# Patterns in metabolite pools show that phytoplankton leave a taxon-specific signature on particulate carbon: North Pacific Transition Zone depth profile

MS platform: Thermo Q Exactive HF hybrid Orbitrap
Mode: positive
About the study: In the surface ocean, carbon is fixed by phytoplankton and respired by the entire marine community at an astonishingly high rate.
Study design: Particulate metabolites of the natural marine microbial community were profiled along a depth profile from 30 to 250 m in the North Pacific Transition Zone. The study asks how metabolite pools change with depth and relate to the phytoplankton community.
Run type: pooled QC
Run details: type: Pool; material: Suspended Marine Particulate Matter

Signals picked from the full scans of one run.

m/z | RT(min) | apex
105.034 | 17.96 | 3.8e4
183.035 | 18.03 | 4.1e4
165.102 | 18.06 | 3.2e4
97.065 | 18.07 | 3.3e4
76.076 | 18.07 | 3.0e4
113.060 | 18.09 | 3.1e4
127.050 | 18.10 | 4.8e4
73.077 | 18.10 | 3.3e4
100.051 | 18.10 | 3.2e4
243.016 | 18.10 | 3.1e4
115.050 | 18.13 | 3.1e4
142.048 | 18.21 | 3.3e4
126.066 | 18.24 | 2.7e5
496.917 | 18.24 | 3.5e4
95.049 | 18.25 | 4.0e4
162.103 | 18.25 | 3.0e4
157.979 | 18.30 | 3.9e4
202.040 | 18.30 | 3.4e4
106.038 | 18.31 | 3.3e4
137.984 | 18.33 | 3.1e4
105.954 | 18.34 | 1.1e5
173.992 | 18.34 | 3.3e4
165.008 | 18.34 | 3.3e4
155.107 | 18.36 | 3.5e4
160.012 | 18.36 | 3.0e4
450.948 | 18.38 | 3.2e4
189.113 | 18.38 | 3.1e4
213.094 | 18.41 | 4.0e4
156.138 | 18.41 | 3.5e4
95.049 | 18.42 | 4.5e4
444.867 | 18.44 | 7.2e4
356.937 | 18.44 | 4.4e4
126.035 | 18.44 | 4.0e4
117.102 | 18.47 | 3.2e4
210.087 | 18.47 | 3.0e4
163.075 | 18.48 | 5.0e4
187.127 | 18.48 | 3.5e4
142.002 | 18.51 | 3.7e4
161.096 | 18.53 | 3.0e4
154.990 | 18.56 | 7.7e4
156.991 | 18.56 | 5.5e4
181.052 | 18.56 | 4.1e4
227.477 | 18.60 | 3.1e4
145.097 | 18.60 | 3.1e4
232.119 | 18.62 | 3.4e4
123.964 | 18.66 | 3.5e4
153.091 | 18.68 | 3.6e4
138.103 | 18.69 | 3.6e4
126.066 | 18.71 | 2.5e5
502.914 | 18.79 | 3.2e4
150.066 | 18.80 | 3.2e4
354.940 | 18.85 | 6.3e4
227.478 | 18.85 | 3.5e4
113.091 | 18.86 | 4.2e4
115.060 | 18.88 | 3.6e4
183.035 | 18.89 | 3.8e4
326.844 | 18.89 | 3.2e4
456.884 | 18.92 | 3.0e4
165.064 | 18.94 | 1.5e5
154.990 | 18.94 | 4.4e4
178.986 | 19.09 | 3.0e4
170.118 | 19.14 | 3.5e4
143.067 | 19.15 | 5.3e4
211.097 | 19.15 | 3.1e4
456.884 | 19.17 | 3.3e4
213.094 | 19.18 | 4.1e4
232.119 | 19.18 | 3.7e4
239.128 | 19.20 | 3.1e4
140.025 | 19.20 | 3.1e4
401.247 | 19.21 | 3.5e4
194.059 | 19.26 | 7.1e4
142.123 | 19.29 | 3.2e4
195.088 | 19.32 | 3.6e4
183.035 | 19.33 | 4.3e4
181.052 | 19.33 | 3.2e4
308.990 | 19.38 | 3.1e4
257.933 | 19.42 | 2.1e5
95.048 | 19.42 | 4.1e4
103.956 | 19.46 | 2.2e5
544.939 | 19.46 | 5.4e4
318.112 | 19.47 | 4.9e4
344.929 | 19.47 | 3.7e4
167.154 | 19.47 | 3.3e4
195.121 | 19.49 | 3.8e4
274.959 | 19.49 | 3.2e4
312.910 | 19.50 | 3.5e4
74.072 | 19.50 | 3.4e4
140.997 | 19.52 | 3.1e4
60.056 | 19.53 | 2.2e5
154.990 | 19.53 | 6.9e4
156.991 | 19.53 | 6.3e4
64.016 | 19.62 | 2.6e5
239.985 | 19.62 | 6.1e4
115.060 | 19.65 | 3.9e4
219.899 | 19.67 | 6.9e4
238.988 | 19.67 | 6.2e4
126.077 | 19.67 | 3.0e4
60.056 | 19.74 | 2.4e5
329.964 | 19.76 | 3.1e4
152.047 | 19.77 | 7.2e4
442.869 | 19.77 | 7.1e4
154.005 | 19.77 | 3.6e4
180.054 | 19.77 | 3.4e4
141.014 | 19.79 | 3.2e4
354.978 | 19.79 | 3.0e4
650.884 | 19.84 | 3.5e4
626.910 | 19.85 | 3.7e4
280.999 | 19.85 | 3.3e4
437.997 | 19.87 | 1.2e5
394.007 | 19.87 | 4.1e4
313.176 | 19.87 | 3.7e4
223.116 | 19.87 | 3.0e4
73.077 | 19.88 | 3.3e4
60.045 | 19.93 | 1.4e5
95.050 | 19.93 | 5.6e4
126.077 | 19.94 | 3.2e4
253.965 | 19.96 | 3.1e4
126.066 | 19.97 | 2.3e5
134.118 | 19.99 | 3.1e4
130.123 | 20.00 | 3.6e4
213.094 | 20.02 | 3.7e4
178.083 | 20.03 | 4.4e4
84.064 | 20.05 | 2.0e5
458.883 | 20.05 | 3.3e4
95.049 | 20.06 | 5.7e4
193.063 | 20.09 | 6.0e4
208.039 | 20.11 | 5.0e4
221.023 | 20.12 | 9.2e4
500.949 | 20.12 | 4.3e4
161.096 | 20.12 | 3.1e4
163.525 | 20.12 | 3.0e4
322.847 | 20.14 | 5.4e4
350.017 | 20.19 | 3.0e4
119.069 | 20.22 | 4.2e4
95.049 | 20.23 | 5.2e4
185.026 | 20.25 | 5.8e4
187.127 | 20.25 | 3.4e4
324.846 | 20.32 | 6.4e4
187.999 | 20.34 | 3.1e4
227.475 | 20.35 | 3.6e4
523.896 | 20.38 | 3.5e4
354.978 | 20.40 | 3.1e4
183.035 | 20.41 | 4.1e4
124.076 | 20.41 | 3.1e4
712.879 | 20.43 | 4.1e4
165.064 | 20.54 | 1.4e5
121.966 | 20.55 | 8.6e4
95.050 | 20.55 | 5.6e4
279.001 | 20.55 | 5.3e4
456.884 | 20.63 | 3.4e4
280.999 | 20.69 | 3.4e4
227.477 | 20.70 | 3.4e4
115.059 | 20.72 | 4.3e4
454.961 | 20.72 | 4.1e4
213.094 | 20.72 | 3.4e4
227.474 | 20.75 | 3.1e4
83.016 | 20.78 | 1.0e5
115.060 | 20.82 | 3.4e4
118.035 | 20.84 | 1.2e5
603.894 | 20.84 | 3.0e4
166.071 | 20.87 | 2.6e5
439.995 | 20.88 | 5.7e4
496.917 | 20.88 | 4.0e4
91.095 | 20.88 | 3.2e4
503.912 | 20.95 | 4.4e4
543.941 | 20.96 | 4.2e4
183.035 | 20.98 | 3.7e4
147.113 | 20.98 | 3.4e4
242.020 | 21.02 | 5.6e4
95.049 | 21.04 | 4.6e4
253.965 | 21.04 | 3.1e4
105.043 | 21.07 | 7.4e4
164.611 | 21.07 | 3.1e4
163.525 | 21.07 | 3.1e4
156.038 | 21.07 | 3.0e4
398.968 | 21.08 | 4.5e4
267.977 | 21.08 | 4.0e4
123.007 | 21.08 | 3.8e4
237.987 | 21.10 | 1.3e5
339.921 | 21.11 | 3.2e4
124.004 | 21.14 | 4.4e4
115.060 | 21.14 | 3.7e4
227.478 | 21.17 | 3.2e4
85.051 | 21.20 | 7.0e4
169.046 | 21.20 | 6.5e4
180.054 | 21.20 | 3.1e4
243.016 | 21.22 | 3.5e4
232.119 | 21.22 | 3.3e4
153.091 | 21.27 | 3.7e4
60.064 | 21.30 | 8.6e4
64.016 | 21.31 | 2.5e5
84.064 | 21.31 | 2.0e5
201.039 | 21.33 | 2.7e5
157.028 | 21.33 | 1.0e5
182.077 | 21.33 | 7.0e4
223.987 | 21.34 | 3.8e4
149.014 | 21.34 | 3.1e4
411.989 | 21.36 | 3.8e4
60.058 | 21.36 | 3.6e4
415.981 | 21.40 | 3.8e4
